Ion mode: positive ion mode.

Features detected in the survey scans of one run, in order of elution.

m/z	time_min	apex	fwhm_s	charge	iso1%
380.328	14.20	3.5e1	8	-	-
661.226	14.21	1.2e2	12	-	-
438.394	14.21	1.1e2	7	-	-
454.374	14.21	5.1e1	6	-	-
790.591	14.21	4.8e1	9	1	57
678.253	14.21	4.6e1	12	-	-
149.960	14.21	4.0e1	6	-	-
508.481	14.21	3.9e1	12	-	-
522.503	14.21	3.8e1	6	-	-
356.393	14.21	6.0e1	13	-	-
366.327	14.21	4.4e1	5	-	-
508.489	14.22	5.2e1	11	-	-
526.428	14.23	1.4e2	4	-	-
450.410	14.23	6.5e1	15	-	-
542.440	14.23	4.9e1	6	-	-
522.508	14.23	4.3e1	6	-	-
186.986	14.24	8.1e1	12	-	-
466.437	14.24	6.3e1	5	-	-
141.963	14.24	5.0e1	6	-	-
394.356	14.24	4.6e1	15	-	-
584.474	14.24	4.6e1	4	-	-
512.420	14.24	4.3e1	3	-	-
590.565	14.24	3.8e1	10	-	-
452.413	14.25	1.2e2	18	-	-
659.516	14.25	5.8e1	16	-	-
439.399	14.25	4.0e1	4	-	-
445.324	14.25	3.6e1	9	-	-
241.889	14.25	3.6e1	18	-	-
498.399	14.26	5.3e1	4	-	-
571.465	14.27	7.0e1	29	-	-
243.894	14.27	4.9e1	7	-	-
580.580	14.27	3.8e1	5	-	-
428.422	14.27	3.7e1	10	-	-
492.455	14.27	5.9e1	11	-	-
453.414	14.27	4.9e1	9	-	-
560.519	14.27	4.3e1	6	-	-
548.520	14.27	4.0e1	3	-	-
434.382	14.27	3.6e1	8	-	-
524.513	14.27	3.5e1	3	-	-
614.484	14.28	1.5e2	9	-	-
438.398	14.28	1.2e2	13	-	-
584.481	14.28	5.6e1	5	-	-
534.504	14.28	4.6e1	6	-	-
487.375	14.28	4.4e1	5	-	-
540.449	14.29	4.1e1	3	-	-
464.421	14.30	7.4e1	9	-	-
158.967	14.30	4.1e1	8	-	-
661.217	14.30	4.1e1	6	-	-
563.526	14.30	3.8e1	4	-	-
746.567	14.31	6.8e1	4	-	-
394.350	14.31	4.5e1	20	-	-
628.515	14.32	4.7e1	3	-	-
520.491	14.32	4.6e1	5	-	-
562.538	14.32	4.4e1	5	-	-
462.416	14.32	5.3e1	5	-	-
566.562	14.32	4.1e1	4	-	-
482.415	14.33	1.2e2	23	-	-
450.415	14.33	7.9e1	7	-	-
140.999	14.33	6.5e1	3	-	-
480.458	14.33	6.3e1	8	-	-
540.441	14.33	5.6e1	4	-	-
542.428	14.33	4.5e1	7	-	-
142.996	14.33	4.0e1	13	-	-
479.437	14.33	3.7e1	4	-	-
149.028	14.33	3.6e1	15	-	-
574.530	14.33	3.6e1	8	-	-
141.963	14.34	4.6e1	15	-	-
423.359	14.34	4.6e1	6	-	-
512.413	14.35	6.1e1	12	-	-
451.402	14.35	4.1e1	9	-	-
597.488	14.35	3.7e1	3	-	-
620.611	14.35	3.5e1	4	-	-
529.437	14.36	4.7e1	10	-	-
505.456	14.36	3.5e1	4	-	-
522.509	14.37	4.7e1	3	-	-
502.437	14.37	4.2e1	5	-	-
588.533	14.37	3.9e1	5	-	-
661.237	14.37	3.8e1	6	-	-
703.538	14.37	3.7e1	7	-	-
746.557	14.38	5.4e1	7	-	-
439.406	14.38	5.3e1	12	-	-
552.545	14.38	5.3e1	11	-	-
542.438	14.38	4.7e1	3	-	-
487.385	14.38	4.1e1	3	-	-
527.438	14.38	4.0e1	6	-	-
486.410	14.38	3.6e1	9	-	-
186.984	14.38	8.1e1	11	-	-
560.512	14.38	4.3e1	5	-	-
606.592	14.39	4.5e1	11	-	-
573.471	14.39	3.9e1	5	-	-
474.408	14.39	3.7e1	7	-	-
526.435	14.40	1.4e2	16	-	-
465.410	14.40	6.6e1	2	-	-
548.513	14.40	5.2e1	11	-	-
468.456	14.40	4.9e1	6	-	-
408.366	14.41	7.1e1	13	-	-
496.424	14.41	6.7e1	5	-	-
538.532	14.41	6.2e1	15	-	-
527.432	14.41	5.5e1	8	-	-
608.611	14.41	3.9e1	8	-	-
